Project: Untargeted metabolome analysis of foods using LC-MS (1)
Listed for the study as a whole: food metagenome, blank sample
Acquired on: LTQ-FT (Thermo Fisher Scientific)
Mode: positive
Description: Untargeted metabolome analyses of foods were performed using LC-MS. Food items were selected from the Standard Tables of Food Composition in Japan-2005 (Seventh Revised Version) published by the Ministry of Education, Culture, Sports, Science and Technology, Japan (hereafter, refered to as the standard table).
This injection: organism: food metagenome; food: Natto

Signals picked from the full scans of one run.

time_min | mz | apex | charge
54.31 | 959.521 | 3.3e6 | 1
54.53 | 813.463 | 2.4e6 | 1
54.59 | 1191.576 | 5.8e6 | 1
54.62 | 1192.083 | 1.6e6 | 1
54.62 | 1140.208 | 8.2e5 | 3
54.74 | 1075.571 | 1.8e6 | 1
54.87 | 1107.562 | 9.1e5 | 1
55.06 | 959.519 | 2.0e7 | 1
55.06 | 670.360 | 3.2e6 | 1
55.25 | 1395.645 | 1.9e6 | 1
55.28 | 1107.560 | 1.2e6 | 1
55.31 | 975.517 | 1.6e6 | 1
55.69 | 646.212 | 1.0e7 | 1
55.72 | 813.465 | 9.1e5 | 1
55.92 | 727.328 | 1.3e6 | 2
55.97 | 704.343 | 1.5e7 | 1
56.06 | 255.065 | 1.5e6 | 1
56.26 | 929.511 | 1.1e6 | 1
56.26 | 1233.594 | 8.8e5 | 1
56.36 | 698.325 | 1.1e6 | 2
56.39 | 975.515 | 3.0e6 | 1
56.39 | 1107.515 | 2.3e6 | 1
56.39 | 1395.641 | 1.6e6 | 1
56.67 | 973.502 | 8.5e5 | 1
56.94 | 1437.658 | 9.8e5 | 1
57.09 | 813.462 | 2.5e6 | 1
57.12 | 959.522 | 1.2e6 | 1
57.25 | 1437.658 | 1.3e6 | 1
57.43 | 1105.501 | 1.2e6 | 1
57.66 | 974.537 | 1.2e6 | -
57.82 | 957.503 | 2.1e7 | 1
58.11 | 1233.593 | 1.4e6 | 1
58.45 | 803.527 | 1.0e6 | 1
59.19 | 1233.587 | 2.8e6 | 1
59.19 | 813.462 | 2.2e6 | 1
59.19 | 1234.092 | 8.1e5 | 1
59.29 | 927.493 | 3.6e6 | 1
59.76 | 976.520 | 1.3e6 | 1
59.79 | 1437.555 | 8.5e5 | 1
59.88 | 1437.655 | 5.6e6 | 2
